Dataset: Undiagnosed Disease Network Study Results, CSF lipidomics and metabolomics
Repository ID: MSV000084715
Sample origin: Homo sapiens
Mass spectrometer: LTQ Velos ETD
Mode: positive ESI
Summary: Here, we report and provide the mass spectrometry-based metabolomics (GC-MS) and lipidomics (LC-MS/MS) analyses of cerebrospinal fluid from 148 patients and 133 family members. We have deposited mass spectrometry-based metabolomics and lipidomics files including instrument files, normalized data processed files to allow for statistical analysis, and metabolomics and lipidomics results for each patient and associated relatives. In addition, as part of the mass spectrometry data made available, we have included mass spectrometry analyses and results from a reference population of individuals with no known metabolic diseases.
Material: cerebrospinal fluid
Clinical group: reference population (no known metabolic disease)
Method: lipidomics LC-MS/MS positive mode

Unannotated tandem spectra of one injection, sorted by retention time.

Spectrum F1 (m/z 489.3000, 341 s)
[319.111,51]
[320.114,175]
[321.117,169]
[375.176,134]
[376.177,587]
[377.180,1000]
[432.238,62]
[433.242,141]

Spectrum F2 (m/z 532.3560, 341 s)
[375.174,1000]
[431.236,925]
[487.300,331]
[532.355,49]

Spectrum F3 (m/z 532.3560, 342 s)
[431.201,207]
[487.271,1000]

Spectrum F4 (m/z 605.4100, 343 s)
[546.386,189]
[547.357,1000]

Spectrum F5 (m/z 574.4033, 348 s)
[420.426,72]
[451.361,161]
[452.434,173]
[487.333,66]
[497.317,205]
[516.310,103]
[539.194,182]
[555.662,101]
[556.479,1000]
[557.454,628]

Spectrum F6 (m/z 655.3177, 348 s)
[181.027,77]
[283.110,86]
[313.121,243]
[369.184,419]
[487.130,107]
[543.193,961]
[599.256,1000]
[655.319,332]

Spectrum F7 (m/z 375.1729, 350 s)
[263.048,484]
[319.111,1000]
[375.174,623]

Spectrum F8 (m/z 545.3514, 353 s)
[192.131,231]
[330.216,654]
[510.513,474]
[517.391,735]
[528.291,1000]

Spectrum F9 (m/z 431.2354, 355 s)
[263.047,189]
[319.110,795]
[375.173,1000]

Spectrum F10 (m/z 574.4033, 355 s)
[195.076,174]
[452.528,159]
[480.928,560]
[497.377,929]
[519.243,293]
[521.290,264]
[539.439,504]
[556.217,844]
[557.362,1000]
[565.387,261]

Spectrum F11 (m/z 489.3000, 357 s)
[376.199,73]
[377.175,103]
[431.332,61]
[432.276,510]
[433.235,998]
[471.359,898]
[472.319,1000]

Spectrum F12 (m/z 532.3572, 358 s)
[431.263,233]
[487.310,1000]
[515.389,785]

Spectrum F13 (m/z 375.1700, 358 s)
[263.048,265]
[319.111,999]
[375.174,1000]

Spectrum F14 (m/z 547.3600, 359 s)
[417.373,105]
[487.357,991]
[488.381,314]
[489.177,124]
[511.405,129]
[512.446,137]
[529.400,963]
[530.436,1000]
[538.240,741]
[538.970,149]

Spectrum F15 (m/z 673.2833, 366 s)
[198.993,53]
[331.087,171]
[387.150,199]
[505.096,226]
[561.159,1000]
[617.221,693]
[673.284,140]

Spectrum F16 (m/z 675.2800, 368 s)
[200.990,47]
[333.084,144]
[389.147,171]
[507.093,215]
[562.162,153]
[563.157,1000]
[618.225,96]
[619.219,702]
[675.283,156]

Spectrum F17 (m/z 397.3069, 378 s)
[267.109,213]
[271.232,149]
[309.274,178]
[323.174,110]
[337.275,339]
[339.183,133]
[351.377,239]
[355.249,100]
[361.300,148]
[379.230,1000]

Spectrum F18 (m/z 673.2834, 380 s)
[198.993,59]
[331.087,167]
[387.150,201]
[505.096,225]
[561.159,1000]
[617.221,702]
[673.284,137]

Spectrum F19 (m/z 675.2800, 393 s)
[200.990,52]
[333.084,148]
[389.147,174]
[507.093,210]
[561.159,43]
[562.162,166]
[563.157,1000]
[618.225,108]
[619.219,688]
[675.283,147]

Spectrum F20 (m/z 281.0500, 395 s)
[265.021,10]
[281.052,1000]

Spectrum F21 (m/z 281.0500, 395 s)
[123.111,85]
[193.112,107]
[207.119,160]
[221.156,231]
[225.170,111]
[235.134,168]
[239.208,106]
[245.245,196]
[253.200,109]
[263.189,1000]

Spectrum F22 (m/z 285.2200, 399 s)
[161.111,154]
[163.207,221]
[205.182,226]
[215.162,169]
[225.203,204]
[227.198,173]
[229.153,408]
[243.176,523]
[257.263,440]
[267.209,1000]

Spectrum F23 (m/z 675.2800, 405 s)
[200.990,52]
[333.084,147]
[389.147,193]
[506.100,47]
[507.094,217]
[562.162,191]
[563.157,1000]
[618.225,129]
[619.220,733]
[675.283,136]

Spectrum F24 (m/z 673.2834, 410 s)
[198.993,62]
[331.087,166]
[387.150,195]
[505.096,221]
[561.159,1000]
[617.221,675]
[673.284,133]

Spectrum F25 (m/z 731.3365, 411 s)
[173.199,111]
[231.154,75]
[654.444,41]
[671.235,73]
[673.295,485]
[692.751,45]
[712.368,41]
[713.557,1000]
[714.558,542]

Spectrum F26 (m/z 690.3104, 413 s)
[505.224,92]
[552.441,92]
[553.399,59]
[599.348,74]
[612.798,61]
[613.425,245]
[631.424,62]
[671.692,78]
[672.547,1000]
[673.505,666]

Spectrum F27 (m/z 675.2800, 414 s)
[200.990,56]
[333.085,147]
[389.148,182]
[506.100,51]
[507.094,226]
[562.163,181]
[563.157,1000]
[618.225,121]
[619.220,709]
[675.284,146]

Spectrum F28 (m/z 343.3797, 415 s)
[184.216,244]
[201.207,53]
[255.174,42]
[283.212,66]
[286.319,137]
[287.352,1000]
[325.372,202]

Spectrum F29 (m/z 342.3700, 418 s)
[202.257,170]
[242.279,1000]
[286.312,74]
[324.195,43]

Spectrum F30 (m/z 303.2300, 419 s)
[135.096,90]
[177.123,74]
[195.153,280]
[215.192,44]
[243.135,85]
[245.187,104]
[257.185,143]
[267.184,62]
[275.154,107]
[285.156,1000]

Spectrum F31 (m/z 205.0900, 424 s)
[121.102,161]
[135.167,262]
[145.106,193]
[149.066,1000]
[159.149,244]
[161.084,167]
[163.164,293]
[163.926,125]
[177.111,510]
[187.152,925]

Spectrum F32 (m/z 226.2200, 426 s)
[86.113,1000]
[100.118,811]
[123.140,136]
[141.124,584]
[150.134,229]
[166.110,410]
[167.178,679]
[168.118,179]
[208.243,691]
[209.171,453]

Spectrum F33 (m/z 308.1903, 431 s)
[129.026,162]
[168.185,109]
[171.126,205]
[176.073,323]
[218.131,194]
[267.173,971]
[272.222,155]
[285.108,217]
[289.319,73]
[290.253,1000]

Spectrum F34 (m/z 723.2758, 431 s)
[189.032,59]
[245.095,156]
[311.002,311]
[367.064,1000]
[381.080,101]
[423.127,58]
[437.143,645]
[611.151,63]
[667.215,106]
[723.277,53]

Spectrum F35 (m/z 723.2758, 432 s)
[367.070,220]
[423.129,86]
[437.171,195]
[611.225,43]
[667.288,1000]

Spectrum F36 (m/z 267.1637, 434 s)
[123.074,375]
[169.169,610]
[197.056,400]
[207.167,258]
[209.154,233]
[211.122,466]
[225.271,273]
[231.210,255]
[235.259,880]
[249.147,1000]

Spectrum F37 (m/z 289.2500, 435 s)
[149.133,30]
[163.149,20]
[175.149,21]
[187.149,30]
[193.160,43]
[215.180,31]
[231.212,26]
[245.227,131]
[271.243,453]
[289.254,1000]

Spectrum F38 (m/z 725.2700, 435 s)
[245.095,189]
[312.999,166]
[367.064,180]
[368.068,161]
[369.061,1000]
[425.125,109]
[438.147,125]
[439.140,633]
[669.212,283]
[725.275,237]

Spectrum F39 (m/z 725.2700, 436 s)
[369.096,215]
[425.126,83]
[439.183,177]
[668.360,205]
[669.286,1000]

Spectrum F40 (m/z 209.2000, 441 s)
[124.167,36]
[139.084,156]
[149.057,143]
[151.106,44]
[153.191,53]
[167.094,239]
[181.197,36]
[182.200,266]
[191.139,509]
[209.203,1000]

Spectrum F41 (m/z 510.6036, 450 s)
[133.085,55]
[134.091,42]
[162.111,96]
[163.117,495]
[164.124,318]
[191.090,424]
[192.096,1000]
[193.102,365]
[210.129,749]

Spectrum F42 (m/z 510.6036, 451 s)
[163.130,154]
[191.059,167]
[192.079,365]
[193.079,134]
[210.126,1000]
[211.084,67]
[491.600,375]
[492.569,634]
[493.439,54]

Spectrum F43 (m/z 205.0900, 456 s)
[109.140,113]
[131.087,158]
[135.126,120]
[145.059,183]
[149.131,1000]
[161.198,155]
[163.198,246]
[175.168,115]
[187.141,475]
[188.066,124]

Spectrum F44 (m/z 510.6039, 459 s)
[133.085,53]
[134.091,44]
[162.111,93]
[163.117,479]
[164.124,318]
[191.090,403]
[192.096,1000]
[193.102,359]
[210.129,575]

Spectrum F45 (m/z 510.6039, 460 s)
[163.117,125]
[191.106,176]
[192.079,360]
[193.072,134]
[209.171,71]
[210.119,1000]
[211.090,65]
[490.562,42]
[492.595,588]
[493.416,83]

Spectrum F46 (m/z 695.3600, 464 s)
[637.291,1000]
[638.317,120]
[656.627,81]
[657.754,157]
[659.343,439]
[660.366,110]
[679.395,91]
[686.641,764]
[687.566,469]
[688.441,146]

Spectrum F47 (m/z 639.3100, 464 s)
[393.088,52]
[394.091,81]
[395.093,66]
[526.186,158]
[527.188,293]
[582.249,308]
[583.251,1000]
[639.315,146]

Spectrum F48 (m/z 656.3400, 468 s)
[600.352,106]
[639.345,1000]

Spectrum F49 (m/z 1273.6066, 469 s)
[337.025,51]
[393.087,81]
[525.179,286]
[581.245,1000]
[637.308,205]

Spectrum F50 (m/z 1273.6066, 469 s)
[525.188,117]
[581.237,371]
[637.325,1000]

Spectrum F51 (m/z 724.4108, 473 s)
[398.095,229]
[472.255,265]
[573.928,334]
[637.408,1000]
[638.444,264]
[659.022,602]
[661.747,230]
[664.558,180]
[706.529,731]
[707.555,278]

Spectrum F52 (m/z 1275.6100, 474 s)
[525.202,89]
[526.181,93]
[527.175,56]
[581.289,240]
[582.301,341]
[583.323,173]
[637.339,642]
[638.364,1000]
[639.322,616]

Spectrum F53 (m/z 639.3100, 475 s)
[393.087,50]
[394.091,87]
[395.093,72]
[526.185,144]
[527.188,322]
[582.248,238]
[583.251,1000]
[639.314,153]

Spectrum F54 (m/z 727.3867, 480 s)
[313.120,68]
[369.184,411]
[370.188,66]
[557.208,205]
[613.271,816]
[614.275,199]
[669.334,1000]
[670.338,291]
[727.386,43]

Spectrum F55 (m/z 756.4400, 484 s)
[369.184,102]
[557.210,59]
[613.270,510]
[669.334,1000]
[756.434,154]

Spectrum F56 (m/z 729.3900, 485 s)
[369.184,367]
[370.187,329]
[557.210,96]
[558.213,220]
[613.272,233]
[614.275,873]
[615.277,339]
[669.333,161]
[670.338,1000]
[671.340,461]

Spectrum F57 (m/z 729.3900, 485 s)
[669.429,202]
[670.430,1000]
[671.398,186]

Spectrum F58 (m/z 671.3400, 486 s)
[181.027,227]
[313.121,236]
[369.184,624]
[370.187,849]
[371.190,230]
[558.212,539]
[559.215,245]
[614.275,1000]
[615.277,534]
[671.340,312]

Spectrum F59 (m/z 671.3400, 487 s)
[370.253,51]
[558.318,46]
[613.528,133]
[614.422,1000]
[615.292,342]

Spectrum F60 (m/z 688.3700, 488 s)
[653.587,48]
[670.457,98]
[671.433,1000]

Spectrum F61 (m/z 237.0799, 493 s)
[137.151,33]
[149.183,40]
[163.193,40]
[177.147,37]
[179.183,79]
[195.172,34]
[219.220,724]
[237.082,1000]

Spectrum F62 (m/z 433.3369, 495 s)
[162.111,201]
[163.096,42]
[163.117,647]
[191.113,81]
[204.100,60]
[205.106,1000]
[206.112,962]
[223.139,631]
[372.311,60]
[373.317,233]

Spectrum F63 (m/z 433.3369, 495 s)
[205.160,137]
[206.155,120]
[223.172,1000]
[372.340,58]
[373.332,147]
[400.406,216]
[401.359,638]
[414.369,96]
[415.379,181]

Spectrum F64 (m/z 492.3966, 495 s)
[432.407,356]
[433.379,965]
[434.412,613]
[447.456,650]
[457.240,339]
[473.383,630]
[474.412,1000]
[475.333,779]
[482.977,194]
[483.818,374]

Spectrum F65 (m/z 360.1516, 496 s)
[133.053,144]
[150.072,408]
[287.138,86]
[300.123,84]
[311.073,132]
[325.234,150]
[328.288,219]
[341.260,83]
[342.337,293]
[343.151,1000]

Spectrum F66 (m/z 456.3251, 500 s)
[396.145,216]
[437.392,196]
[438.343,674]
[439.296,1000]

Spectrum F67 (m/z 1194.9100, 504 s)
[289.208,179]
[291.189,143]
[347.289,224]
[349.313,135]
[405.395,116]
[407.388,146]
[465.335,109]
[523.459,81]
[1177.252,511]
[1177.987,1000]

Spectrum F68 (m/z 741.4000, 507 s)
[369.184,128]
[627.286,342]
[683.349,1000]
[741.391,248]

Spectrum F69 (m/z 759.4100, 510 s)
[133.087,69]
[241.064,81]
[245.095,97]
[283.264,560]
[284.267,191]
[371.199,56]
[401.210,1000]
[701.360,524]

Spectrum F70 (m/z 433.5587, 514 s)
[114.067,45]
[133.084,1000]

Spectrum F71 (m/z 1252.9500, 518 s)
[289.205,124]
[291.247,161]
[347.303,206]
[405.282,148]
[407.325,199]
[483.341,120]
[657.536,120]
[1234.422,305]
[1235.425,370]
[1236.081,1000]

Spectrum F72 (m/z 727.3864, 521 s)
[427.335,97]
[613.222,87]
[642.286,78]
[667.401,160]
[668.518,105]
[669.357,1000]
[671.372,283]
[701.795,90]
[709.430,268]
[710.487,83]

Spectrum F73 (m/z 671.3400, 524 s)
[181.027,227]
[313.121,235]
[314.125,211]
[369.185,601]
[370.188,848]
[558.213,546]
[559.215,208]
[614.276,1000]
[615.278,462]
[671.341,265]

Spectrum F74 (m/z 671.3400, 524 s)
[370.227,53]
[558.228,52]
[613.639,210]
[614.328,1000]
[615.148,304]

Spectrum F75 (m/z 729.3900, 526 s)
[613.368,71]
[669.417,448]
[670.469,475]
[671.430,1000]
[693.570,44]
[710.735,63]
[711.656,105]

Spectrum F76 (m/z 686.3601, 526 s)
[431.245,65]
[459.374,93]
[496.472,80]
[571.434,61]
[609.632,109]
[626.413,122]
[627.497,88]
[641.451,63]
[668.379,197]
[669.600,1000]

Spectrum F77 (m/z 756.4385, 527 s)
[613.249,179]
[669.390,1000]
[671.416,83]
[692.427,93]
[693.463,77]
[695.592,131]
[713.609,85]
[738.535,145]
[739.394,84]
[756.428,559]

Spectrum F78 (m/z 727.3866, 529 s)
[477.346,178]
[535.479,120]
[571.469,124]
[604.084,174]
[614.435,175]
[650.630,204]
[668.714,140]
[669.495,1000]
[710.389,138]
[727.396,967]

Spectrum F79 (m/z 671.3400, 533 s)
[181.027,236]
[313.121,230]
[369.184,626]
[370.187,902]
[371.190,441]
[558.212,445]
[559.215,484]
[614.274,718]
[615.277,1000]
[671.338,552]

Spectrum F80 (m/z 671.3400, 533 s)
[370.191,48]
[558.258,43]
[559.203,43]
[613.377,99]
[614.360,677]
[615.322,1000]
[653.482,42]

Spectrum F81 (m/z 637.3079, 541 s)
[165.032,49]
[337.025,97]
[353.189,309]
[393.088,216]
[469.119,57]
[525.179,458]
[581.240,1000]

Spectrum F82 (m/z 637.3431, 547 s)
[165.032,135]
[241.064,72]
[297.126,120]
[353.189,979]
[393.088,39]
[525.159,59]
[525.225,232]
[581.286,928]
[637.345,1000]

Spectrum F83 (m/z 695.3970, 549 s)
[353.189,166]
[581.281,353]
[637.344,1000]
[695.394,128]

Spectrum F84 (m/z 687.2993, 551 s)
[198.993,203]
[331.087,250]
[387.151,667]
[519.112,148]
[575.175,779]
[631.238,1000]
[687.301,230]

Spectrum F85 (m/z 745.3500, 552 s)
[595.290,93]
[615.394,116]
[685.462,335]
[687.340,131]
[689.420,125]
[701.480,349]
[702.596,603]
[726.311,116]
[727.563,1000]
[728.724,582]

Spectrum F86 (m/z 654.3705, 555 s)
[399.137,41]
[594.441,61]
[596.422,64]
[598.354,42]
[619.473,43]
[622.359,46]
[636.420,128]
[637.337,1000]

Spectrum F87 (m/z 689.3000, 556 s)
[200.990,159]
[333.085,200]
[387.151,137]
[388.154,178]
[389.148,558]
[576.179,234]
[577.173,764]
[632.242,320]
[633.236,1000]
[689.300,236]

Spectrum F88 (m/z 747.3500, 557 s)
[547.412,90]
[687.359,546]
[688.433,399]
[689.381,110]
[700.183,69]
[703.247,140]
[712.409,104]
[728.950,72]
[729.697,488]
[730.400,1000]

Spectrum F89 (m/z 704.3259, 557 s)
[687.343,1000]

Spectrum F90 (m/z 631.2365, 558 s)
[198.993,116]
[239.048,50]
[331.087,914]
[387.150,253]
[519.112,247]
[575.175,1000]
[631.238,280]

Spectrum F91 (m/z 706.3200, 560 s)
[576.443,53]
[577.625,76]
[621.272,52]
[633.324,61]
[646.416,90]
[670.411,74]
[671.672,80]
[687.376,67]
[688.401,192]
[689.432,1000]

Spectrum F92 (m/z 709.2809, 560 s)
[463.167,14]
[651.323,238]
[709.282,1000]

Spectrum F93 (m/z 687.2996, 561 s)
[198.993,206]
[331.087,254]
[387.150,705]
[519.112,149]
[575.175,810]
[631.238,1000]
[687.301,234]

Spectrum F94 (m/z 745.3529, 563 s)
[615.452,87]
[659.872,98]
[676.914,158]
[685.455,279]
[686.417,71]
[687.423,159]
[700.728,99]
[709.536,109]
[727.559,1000]
[728.586,539]

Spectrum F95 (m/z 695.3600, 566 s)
[158.931,51]
[184.074,1000]
[185.078,109]
[383.157,56]
[457.194,221]
[490.277,45]
[570.093,45]
[621.382,57]
[637.307,999]
[684.212,47]

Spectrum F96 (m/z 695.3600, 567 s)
[184.118,1000]
[610.442,415]
[621.525,257]
[635.438,860]
[637.430,538]
[639.410,242]
[651.243,354]
[657.121,281]
[677.537,854]
[678.475,241]

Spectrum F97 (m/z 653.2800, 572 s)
[329.099,80]
[409.065,64]
[541.159,334]
[597.223,1000]
[653.284,853]

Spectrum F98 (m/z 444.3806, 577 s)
[342.268,1000]
[427.340,163]

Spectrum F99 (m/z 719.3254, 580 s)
[189.032,79]
[241.064,100]
[245.095,181]
[363.114,46]
[419.177,1000]

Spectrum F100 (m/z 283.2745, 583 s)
[97.101,91]
[111.117,56]
[240.270,1000]
[248.247,55]
[266.249,56]
[283.278,586]
